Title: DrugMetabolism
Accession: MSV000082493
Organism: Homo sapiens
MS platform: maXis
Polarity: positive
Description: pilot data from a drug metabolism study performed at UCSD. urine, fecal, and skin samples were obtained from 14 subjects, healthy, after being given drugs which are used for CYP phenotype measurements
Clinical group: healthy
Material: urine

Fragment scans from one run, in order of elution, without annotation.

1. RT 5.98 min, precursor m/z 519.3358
strong (>30%): 347.178 403.238 459.303
medium (5-30%): 235.052 291.112 348.182 404.245 460.307 461.308 481.281
weak (<5%): 347.122 405.253

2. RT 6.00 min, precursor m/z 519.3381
strong (>30%): 347.180 403.240 459.304 460.304
medium (5-30%): 236.051 291.111 348.180 404.238 461.305 481.285
weak (<5%): 125.000 213.003 216.158 233.043 235.048 239.104 292.117 393.206 477.259

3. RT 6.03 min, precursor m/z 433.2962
strong (>30%): 433.298
medium (5-30%): 179.000 198.974 210.993 213.006 229.000 267.089 283.084
weak (<5%): 89.063 117.958 127.036 160.020 164.979 177.162 179.999 192.972 194.995 197.008 197.050 216.988 247.007 266.079 268.090 281.090 281.124 285.102 352.157 388.784

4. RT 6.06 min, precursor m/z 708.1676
strong (>30%): 708.170
medium (5-30%): 223.065 357.070 361.029 371.105 373.098 374.098 432.093 448.113
weak (<5%): 207.029 224.064 225.057 227.043 285.009 286.010 297.083 298.089 299.077 301.058 355.067 356.074 358.067 360.033 372.103 431.086 433.086 446.128 447.114

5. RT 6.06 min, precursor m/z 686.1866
strong (>30%): 223.062 355.071 359.030 371.103 429.088 445.122
medium (5-30%): 149.044 224.065 225.041 239.095 267.000 281.050 285.011 286.011 297.081 299.060 300.061 341.016 356.074 357.070 360.029 361.029 372.103 373.100 430.093 431.086 446.125 447.116

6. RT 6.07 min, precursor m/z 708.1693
strong (>30%): 708.168
medium (5-30%): 357.070 358.072 372.100 373.099 374.101 430.094 447.120
weak (<5%): 223.060 224.066 285.008 287.010 299.058 300.060 300.087 301.068 355.070 356.070 359.026 361.033 371.099 375.096 429.083 431.092 432.087 446.121 448.121 449.122

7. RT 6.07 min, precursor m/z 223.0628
strong (>30%): 207.028 223.065
medium (5-30%): 155.972 156.981 164.118 182.961 187.975 197.000 200.970 201.972 209.007 216.100

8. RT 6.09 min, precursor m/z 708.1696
strong (>30%): 708.169
medium (5-30%): 225.054 299.074 356.073 357.066 371.104 372.105 373.102 374.096 432.086 447.122
weak (<5%): 167.054 223.061 224.061 226.048 282.058 297.085 300.070 301.062 355.060 359.032 361.028 375.111 431.079 433.075 445.122 446.127 448.112

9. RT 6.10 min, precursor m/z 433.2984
strong (>30%): 433.298
medium (5-30%): 178.999 180.979 195.995 196.975 197.012 198.987 213.008 229.004 247.008 263.086 267.087 281.106 353.173
weak (<5%): 93.066 164.982 165.992 195.002 210.867 210.991 212.975 214.010 229.997 269.086 282.113 283.057 285.119 413.277

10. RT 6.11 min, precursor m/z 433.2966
strong (>30%): 433.300
medium (5-30%): 164.984 179.000 194.998 195.995 196.974 197.009 198.010 198.985 213.003 214.985 231.012 267.090 268.094 281.108 282.105 321.150 361.030
weak (<5%): 136.072 197.975 199.089 210.966 229.997 267.981 283.091 309.178 349.197 370.896

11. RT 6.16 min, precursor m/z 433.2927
strong (>30%): 213.006 215.001 215.029 228.999
medium (5-30%): 125.015 164.982 169.087 178.995 180.001 180.960 180.989 188.032 192.118 194.999 195.212 197.007 198.989 199.989 214.003 214.961 267.087 281.108 288.176 351.178 360.141 373.255 394.205 431.261

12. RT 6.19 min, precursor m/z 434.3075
strong (>30%): 180.980 195.001 195.993 196.975 197.010 198.989 214.990 228.997 230.004 267.090 269.089 281.108
medium (5-30%): 152.937 164.982 179.003 182.964 210.990 214.005 218.978 231.024 247.010 264.844 266.010 267.975 284.092 297.109 349.005 351.178

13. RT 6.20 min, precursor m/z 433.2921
strong (>30%): 433.298
medium (5-30%): 180.988 194.994 196.978 197.009 213.008 214.990 228.997 231.020 267.094 281.104 283.088
weak (<5%): 164.987 165.006 179.000 180.001 190.899 208.064 210.996 215.175 247.005 284.079 293.165 297.103 298.278 330.043 351.186 431.237

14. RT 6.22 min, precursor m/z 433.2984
strong (>30%): 433.300
medium (5-30%): 164.983 178.998 180.978 194.995 196.002 198.990 210.988 213.006 214.983 229.001 247.008 267.091 268.089 282.103 431.386
weak (<5%): 165.982 194.946 196.970 214.017 231.011 236.928 269.083 281.116 299.082 351.170 353.193 431.361

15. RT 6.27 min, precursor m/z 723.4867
strong (>30%): 663.456 664.458 685.433
medium (5-30%): 143.052 435.195 439.200 495.284 496.273 551.328 552.325 607.395 608.396 665.473 679.240 686.441 687.431
weak (<5%): 318.801 331.818 337.109 340.820 362.275 364.261 381.801 406.340 422.019 557.123 581.513 721.417

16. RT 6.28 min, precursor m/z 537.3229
strong (>30%): 281.296 282.281 299.300 365.166 421.232 477.289 489.813
medium (5-30%): 206.051 253.042 300.310 309.107 310.107 318.788 336.810 363.788 366.168 381.799 422.244 426.796 439.244 454.778 471.788 478.293 479.291 490.819 491.817 509.811 537.319

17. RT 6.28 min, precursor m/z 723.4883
strong (>30%): 607.393 663.454 664.459
medium (5-30%): 383.141 439.202 495.272 496.273 551.329 552.336 553.337 608.396 609.388 665.464 685.428 686.439

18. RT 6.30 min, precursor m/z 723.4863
strong (>30%): 607.391 663.454 664.458
medium (5-30%): 383.139 439.204 495.263 551.329 552.329 608.390 665.458 685.434
weak (<5%): 496.271 553.329 686.434

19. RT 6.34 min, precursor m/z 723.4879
strong (>30%): 663.453 664.457
medium (5-30%): 439.205 495.267 551.329 552.334 607.392 608.395 665.464 685.435

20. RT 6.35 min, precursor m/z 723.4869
strong (>30%): 607.390 663.453 664.456
medium (5-30%): 439.205 495.266 496.269 551.330 552.331 608.395 665.460 685.435

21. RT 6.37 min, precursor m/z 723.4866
strong (>30%): 663.454 664.457
medium (5-30%): 439.203 495.265 496.270 551.329 552.332 607.391 608.394 665.460 685.437

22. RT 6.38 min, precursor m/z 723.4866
strong (>30%): 607.390 663.453 664.457
medium (5-30%): 439.204 495.265 551.329 552.332 608.395 665.459 685.435
weak (<5%): 496.269

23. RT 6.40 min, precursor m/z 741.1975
strong (>30%): 239.095 299.062 300.061 355.067 359.026 429.086 503.104 504.110
medium (5-30%): 167.057 221.082 225.044 227.037 281.052 301.057 344.975 356.067 360.029 361.029 415.039 416.041 417.035 430.090 431.086 433.298 504.169 505.109 664.468 685.429

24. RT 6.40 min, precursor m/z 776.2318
strong (>30%): 285.011 355.069 371.103 373.096 429.083 445.120
medium (5-30%): 113.068 114.061 197.005 207.033 223.063 225.042 281.051 297.081 298.064 299.065 300.068 356.070 357.070 358.079 359.029 372.099 430.093 431.086 446.133 503.105 520.145 664.454

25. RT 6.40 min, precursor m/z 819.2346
strong (>30%): 281.047 299.062 300.061 355.069 359.026 371.104 429.089 503.110
medium (5-30%): 167.055 207.034 223.063 285.012 297.079 298.080 301.064 302.071 356.070 357.068 360.038 372.104 373.100 415.042 430.079 431.089 445.118 446.132 504.108 505.106

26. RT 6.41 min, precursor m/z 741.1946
strong (>30%): 239.095 299.062 359.029 429.089 503.107 504.110
medium (5-30%): 149.042 167.053 221.084 225.043 281.052 282.053 285.006 295.103 300.060 301.060 341.018 344.973 355.071 356.070 360.033 361.025 415.036 416.039 430.090 431.085 505.105 506.102

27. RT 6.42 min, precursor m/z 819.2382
strong (>30%): 223.062 299.063 355.070 359.030 371.100 429.089 445.120 503.106
medium (5-30%): 167.055 225.044 239.097 266.996 281.048 285.008 286.011 297.083 300.063 301.059 356.070 357.068 372.103 373.100 415.034 430.089 446.120 447.121 504.107 505.111

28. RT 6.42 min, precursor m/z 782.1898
strong (>30%): 357.068 373.103 782.190
medium (5-30%): 124.083 223.064 224.065 225.059 297.086 299.062 299.082 300.061 301.059 355.071 356.071 358.067 359.027 360.026 361.023 371.101 372.104 374.099 375.098 429.089 430.088 431.086 445.120 446.124 447.120

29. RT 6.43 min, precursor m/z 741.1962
strong (>30%): 299.062 359.029 429.090 503.107 504.109
medium (5-30%): 149.043 167.054 221.084 225.042 239.095 240.096 281.051 295.102 300.062 301.061 341.019 344.977 355.071 356.068 357.067 360.032 415.037 416.038 417.033 430.091 431.088 505.107
weak (<5%): 361.024

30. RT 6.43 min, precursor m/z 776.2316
strong (>30%): 223.063 299.063 355.071 356.071 359.028 371.102 372.102 429.088 445.121
medium (5-30%): 225.042 281.053 285.009 297.082 300.063 301.061 341.017 357.069 360.031 373.098 415.036 430.091 431.085 446.121 447.120 503.108 504.113 505.103 776.229

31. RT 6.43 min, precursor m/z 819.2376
strong (>30%): 223.062 299.062 355.071 356.072 359.029 371.102 372.105 429.090 445.120 503.106
medium (5-30%): 167.054 221.083 225.041 239.097 281.050 285.010 297.082 300.062 301.060 357.068 373.099 415.038 430.093 431.087 446.122 447.116 504.109 505.104

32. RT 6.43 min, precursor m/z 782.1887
strong (>30%): 373.100 782.187
medium (5-30%): 223.061 224.065 225.056 285.015 287.008 299.063 300.063 301.060 355.070 356.070 357.069 358.065 359.029 360.031 361.023 371.102 372.103 374.101 429.086 431.082 445.119 447.115 448.118 449.109 505.108 522.141

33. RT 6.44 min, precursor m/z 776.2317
strong (>30%): 355.070 371.102 445.121
medium (5-30%): 223.063 224.061 225.041 281.050 285.011 297.084 299.061 300.062 301.059 356.071 357.066 359.028 372.104 373.097 429.091 430.092 446.122 447.117 503.107 504.109 519.141 741.189 776.232
weak (<5%): 266.998 298.090

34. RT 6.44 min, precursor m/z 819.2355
strong (>30%): 299.060 355.071 356.068 359.030 371.102 372.102 429.088 445.119 503.108
medium (5-30%): 167.054 223.061 225.042 239.093 281.051 285.009 297.083 300.063 341.017 357.069 361.029 373.097 415.034 430.098 431.085 446.123 504.105 505.109 519.133

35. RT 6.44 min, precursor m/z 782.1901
strong (>30%): 357.068 373.101 782.188
medium (5-30%): 223.063 224.064 225.062 286.013 287.008 298.081 299.060 300.064 301.063 355.069 356.072 358.069 359.025 362.023 371.100 372.103 374.103 375.084 431.087 432.086 446.116 447.121 448.121 505.113 663.456

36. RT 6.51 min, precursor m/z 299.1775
strong (>30%): 86.091 89.057 123.078 133.084 135.111 149.132 177.112 185.988 192.039 197.154 253.182 254.050 256.264 258.030 260.888 263.154 275.918 279.145 280.915 282.253 283.180 297.184

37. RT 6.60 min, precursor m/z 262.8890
strong (>30%): 261.130
weak (<5%): 251.909

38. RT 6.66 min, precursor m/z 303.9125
strong (>30%): 234.892 252.909 262.889 280.902 298.906
medium (5-30%): 128.989 172.961 175.022 191.891 209.899 220.892 226.900 232.893 236.904 237.905 244.878 250.881 267.023 270.891 270.917 276.136 277.943 280.830 281.903 282.882 285.906 297.916 299.911

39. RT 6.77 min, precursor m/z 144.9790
strong (>30%): 121.963 144.981
medium (5-30%): 118.959 132.962 134.952
weak (<5%): 86.047 88.071 103.952

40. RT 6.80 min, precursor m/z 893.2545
strong (>30%): 355.068 371.101 445.124
medium (5-30%): 223.064 225.044 239.093 281.053 285.015 297.082 299.064 300.062 356.069 357.069 359.030 372.104 373.096 415.035 429.091 430.090 446.121 447.121 503.105 505.101 577.125 578.133 815.218 817.208 875.250

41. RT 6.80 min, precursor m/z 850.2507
strong (>30%): 299.061 355.069 371.104 372.101 373.100 445.121
medium (5-30%): 223.061 224.062 225.048 281.052 285.007 286.020 297.080 300.069 342.020 356.070 357.068 359.027 360.027 361.028 429.092 430.091 431.094 446.119 447.115 503.101 817.213 850.251

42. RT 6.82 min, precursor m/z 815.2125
strong (>30%): 299.062 355.070 356.070
medium (5-30%): 149.043 167.054 221.087 225.046 239.095 240.097 281.050 285.011 300.064 313.111 357.071 359.030 360.033 373.079 415.034 429.091 430.089 431.087 503.106 504.112
weak (<5%): 301.057 417.039 418.996 489.057 505.105

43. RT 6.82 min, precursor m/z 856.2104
strong (>30%): 223.062 287.009 299.066 355.071 356.072 357.071 371.100 372.104 373.100 431.085 446.123 447.121 856.206
medium (5-30%): 224.062 285.009 297.082 300.062 301.065 358.070 359.025 359.062 360.031 361.022 374.104 429.092 430.093 445.124 448.120

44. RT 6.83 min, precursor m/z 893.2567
strong (>30%): 355.070 356.071 371.101 445.120
medium (5-30%): 167.055 223.063 239.094 281.050 285.010 297.084 299.063 300.065 357.069 359.030 372.103 373.096 415.038 429.089 430.089 431.088 446.122 447.117 503.107 504.107 519.137 577.125 816.217 875.244

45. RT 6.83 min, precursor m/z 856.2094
strong (>30%): 223.062 285.010 299.062 301.060 355.068 356.064 357.068 358.068 371.102 372.102 373.102 374.099 429.086 446.119 447.123 856.206
medium (5-30%): 225.038 225.058 287.004 297.082 300.061 359.032 360.026 430.084 431.088 445.121 448.119 853.258

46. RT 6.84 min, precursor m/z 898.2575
strong (>30%): 299.062 355.070 356.069 357.067 371.103 372.103 373.097 445.119 447.118
medium (5-30%): 223.063 225.043 239.094 285.010 297.082 300.061 301.062 358.069 359.032 360.030 374.088 429.089 430.089 431.087 432.088 446.122 504.110 505.108 579.125

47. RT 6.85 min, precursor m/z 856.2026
strong (>30%): 299.068 355.072 356.067 357.068 371.102 372.107 373.097 374.096 445.118 447.122 856.208
medium (5-30%): 223.061 285.012 286.019 297.079 300.063 301.057 343.012 358.074 359.029 361.023 375.098 429.083 430.082 446.122 448.115 853.241 854.250

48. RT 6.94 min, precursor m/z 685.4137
strong (>30%): 569.322 625.383 626.386
medium (5-30%): 457.195 513.254 514.254 570.328 627.387
weak (<5%): 402.129 458.189 682.141

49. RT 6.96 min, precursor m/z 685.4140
strong (>30%): 569.321 625.382 626.381
medium (5-30%): 401.134 457.199 513.256 514.266 569.711 570.325 627.391 643.164 648.337
weak (<5%): 345.058 513.309 647.370 660.065

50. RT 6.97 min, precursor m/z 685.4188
strong (>30%): 513.255 569.321 625.380 626.387
medium (5-30%): 235.131 457.202 514.260 570.317 571.325 627.336 627.384
weak (<5%): 458.203 513.184 530.000 647.360 683.518

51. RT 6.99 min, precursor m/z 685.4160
strong (>30%): 569.319 625.383 626.383
medium (5-30%): 401.128 457.198 513.259 514.263 570.321 627.380 647.381
weak (<5%): 514.307
